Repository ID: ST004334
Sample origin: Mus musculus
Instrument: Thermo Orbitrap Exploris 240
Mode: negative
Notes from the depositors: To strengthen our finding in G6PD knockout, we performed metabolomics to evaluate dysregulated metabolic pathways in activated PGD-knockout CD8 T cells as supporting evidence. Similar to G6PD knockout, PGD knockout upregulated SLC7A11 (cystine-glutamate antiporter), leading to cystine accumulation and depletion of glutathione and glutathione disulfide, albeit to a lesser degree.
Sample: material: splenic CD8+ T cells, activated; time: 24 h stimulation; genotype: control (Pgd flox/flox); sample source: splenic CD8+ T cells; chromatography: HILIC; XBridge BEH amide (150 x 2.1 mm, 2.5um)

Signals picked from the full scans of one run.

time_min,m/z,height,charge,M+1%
4.13,792.576,4.1e4,1,43
4.13,137.892,3.9e4,-,-
4.13,103.999,3.6e4,-,-
4.15,885.551,1.2e5,1,54
4.15,834.530,1.1e5,1,45
4.15,227.693,6.7e4,-,-
4.15,738.491,4.9e4,1,38
4.15,857.520,3.6e4,1,48
4.17,101.061,7.0e5,-,-
4.17,178.051,6.5e5,-,-
4.17,134.865,4.8e5,-,-
4.17,73.030,3.5e5,1,4
4.18,279.081,4.7e5,1,11
4.18,307.103,1.3e5,-,-
4.18,132.900,5.2e4,-,-
4.20,315.058,1.7e5,1,13
4.20,134.061,4.1e4,-,-
4.22,132.868,5.3e5,-,-
4.22,197.808,3.8e5,1,2
4.22,228.043,6.4e4,-,-
4.22,181.051,5.6e4,-,-
4.24,134.866,5.3e5,-,-
4.24,526.165,2.3e5,1,27
4.24,136.863,1.3e5,-,-
4.24,166.018,1.2e5,-,-
4.24,152.002,1.1e5,-,-
4.26,173.829,2.3e5,-,-
4.28,123.902,4.8e5,-,-
4.28,190.054,7.3e4,-,-
4.28,172.958,4.2e4,-,-
4.30,92.928,6.2e5,-,-
4.30,208.935,4.2e5,-,-
4.30,197.808,4.0e5,-,-
4.30,195.811,3.2e5,-,-
4.30,160.842,1.4e5,-,-
4.32,94.925,4.1e5,-,-
4.32,199.805,1.8e5,-,-
4.32,210.932,1.7e5,-,-
4.32,194.906,8.5e4,-,-
4.32,152.884,6.1e4,-,-
4.32,286.912,4.9e4,-,-
4.32,209.934,4.0e4,-,-
4.34,313.130,3.1e5,1,15
4.34,162.839,1.6e5,-,-
4.34,149.061,1.1e5,-,-
4.34,150.887,6.2e4,-,-
4.36,92.928,6.1e5,-,-
4.36,208.935,4.4e5,-,-
4.36,250.982,1.2e5,-,-
4.36,174.829,5.0e4,-,-
4.36,164.836,4.4e4,-,-
4.38,336.899,3.8e4,1,22
4.40,92.928,5.9e5,-,-
4.42,125.900,3.4e5,-,-
4.44,252.979,4.1e4,-,-
4.44,311.912,3.9e4,-,-
4.46,134.047,7.6e4,-,-
4.48,92.928,5.8e5,-,-
4.48,89.024,5.5e5,-,-
4.48,132.868,3.9e5,-,-
4.48,172.831,1.8e5,-,-
4.48,168.836,1.7e5,-,-
4.48,332.060,1.3e5,1,20
4.48,119.976,7.6e4,-,-
4.50,192.067,5.8e5,-,-
4.50,170.833,2.7e5,-,-
4.52,92.928,5.9e5,-,-
4.52,225.026,4.8e4,-,-
4.52,335.091,3.6e4,-,-
4.54,168.067,2.2e5,-,-
4.54,293.055,9.6e4,1,12
4.56,307.102,4.0e4,-,-
4.58,123.902,5.0e5,-,-
4.60,125.900,3.6e5,-,-
4.60,70.946,3.5e5,-,-
4.60,111.020,2.5e5,-,-
4.60,116.004,2.2e5,-,-
4.63,153.982,8.6e4,-,-
4.69,192.067,5.4e5,-,-
4.69,72.943,3.7e5,-,-
4.69,125.900,3.7e5,-,-
4.71,92.928,5.9e5,-,-
4.71,293.066,6.0e4,-,-
4.74,111.020,3.5e5,1,3
4.74,312.909,1.8e5,1,21
4.74,223.029,4.9e4,-,-
4.76,291.069,4.3e4,-,-
4.78,92.928,6.3e5,-,-
4.78,277.060,6.1e5,1,15
4.78,123.902,4.7e5,-,-
4.78,96.971,3.8e4,-,-
4.78,125.036,3.7e4,-,-
4.81,70.946,7.5e5,-,-
4.81,72.943,5.5e5,-,-
4.81,329.923,3.9e4,-,-
4.83,116.004,4.0e5,-,-
4.86,94.925,4.2e5,-,-
4.86,118.001,2.8e5,-,-
4.86,241.083,7.9e4,-,-
4.88,72.943,6.0e5,-,-
4.88,123.902,4.3e5,-,-
4.88,330.919,1.8e5,1,22
4.88,212.031,5.4e4,-,-
4.88,110.899,4.5e4,-,-
4.91,134.895,6.7e5,-,-
4.91,92.928,6.1e5,-,-
4.91,108.902,7.9e4,-,-
4.91,210.034,5.4e4,-,-
4.93,128.999,2.8e5,-,-
4.98,118.001,4.1e5,-,-
4.98,280.070,2.1e5,-,-
4.98,278.073,1.6e5,-,-
4.98,199.036,1.3e5,-,-
4.98,256.994,1.3e5,-,-
4.98,197.038,1.3e5,-,-
4.98,144.035,1.2e5,-,-
4.98,282.067,1.0e5,-,-
4.98,254.997,9.6e4,-,-
4.98,146.032,7.9e4,-,-
4.98,258.991,5.6e4,-,-
4.98,201.033,4.1e4,-,-
5.01,92.928,5.6e5,-,-
5.03,92.928,6.2e5,-,-
5.03,130.996,1.8e5,-,-
5.06,94.925,4.2e5,-,-
5.06,74.940,1.8e5,-,-
5.06,198.954,5.6e4,-,-
5.06,252.942,4.7e4,-,-
5.11,118.001,3.5e5,-,-
5.11,228.963,4.1e4,-,-
5.13,140.976,1.8e5,-,-
5.13,89.016,7.1e4,-,-
5.19,94.981,4.3e5,-,-
5.24,168.067,3.5e5,-,-
5.24,140.976,3.3e5,-,-
5.26,87.973,3.7e5,-,-
5.26,89.970,2.8e5,-,-
5.26,195.976,1.7e5,-,-
5.28,89.024,4.3e5,-,-
5.31,92.928,5.5e5,-,-
5.31,128.999,2.5e5,-,-
5.33,87.973,6.2e5,-,-
5.33,89.970,4.0e5,-,-
5.40,140.976,6.5e5,-,-
5.40,168.067,5.7e5,-,-
5.40,89.024,4.7e5,-,-
5.40,74.940,3.7e5,-,-
5.40,123.949,2.4e5,-,-
5.40,144.970,2.3e5,-,-
5.43,118.005,7.9e4,-,-
5.47,89.970,6.4e5,-,-
5.52,263.044,3.3e5,1,15
5.54,123.902,3.5e5,-,-
5.56,168.067,6.6e5,-,-
5.56,144.970,4.4e5,-,-
5.56,227.067,7.5e4,-,-
5.58,74.940,5.1e5,-,-
5.58,123.949,4.5e5,-,-
5.60,204.043,1.6e5,1,7
5.63,150.056,1.0e5,1,8
5.65,123.949,5.3e5,-,-
5.71,249.063,9.2e4,-,-
5.73,116.004,7.1e5,-,-
5.73,168.067,6.9e5,1,8
5.73,144.970,6.2e5,-,-
5.73,125.947,6.2e5,-,-
5.73,118.001,4.8e5,-,-
5.73,192.067,4.2e5,-,-
5.73,224.008,1.7e5,-,-
5.73,169.007,1.5e5,-,-
5.73,171.004,1.4e5,-,-
5.73,222.010,1.2e5,-,-
5.73,226.005,7.2e4,-,-
5.73,119.998,6.9e4,-,-
5.73,153.978,5.9e4,-,-
5.73,151.981,4.8e4,-,-
5.73,491.020,3.8e4,-,-
5.76,166.051,4.6e4,-,-
5.80,144.970,6.8e5,-,-
5.82,123.949,6.7e5,-,-
5.86,87.009,5.8e5,-,-
5.86,74.940,5.6e5,-,-
5.86,106.923,3.8e5,-,-
5.90,116.004,3.9e5,-,-
5.92,125.947,7.0e5,-,-
5.92,89.024,5.4e5,-,-
5.95,123.949,7.2e5,-,-
6.01,108.920,4.4e5,-,-
6.07,89.025,5.3e5,-,-
6.11,192.067,4.5e5,-,-
6.11,127.944,2.5e5,-,-
6.16,74.940,6.2e5,-,-
6.18,98.967,4.2e5,-,-
6.22,127.944,2.8e5,-,-
6.36,108.920,5.3e5,-,-
6.36,125.900,7.6e4,-,-
6.38,192.067,5.2e5,-,-
6.40,127.944,2.9e5,-,-
6.42,227.690,3.8e4,-,-
6.46,116.004,4.7e5,-,-
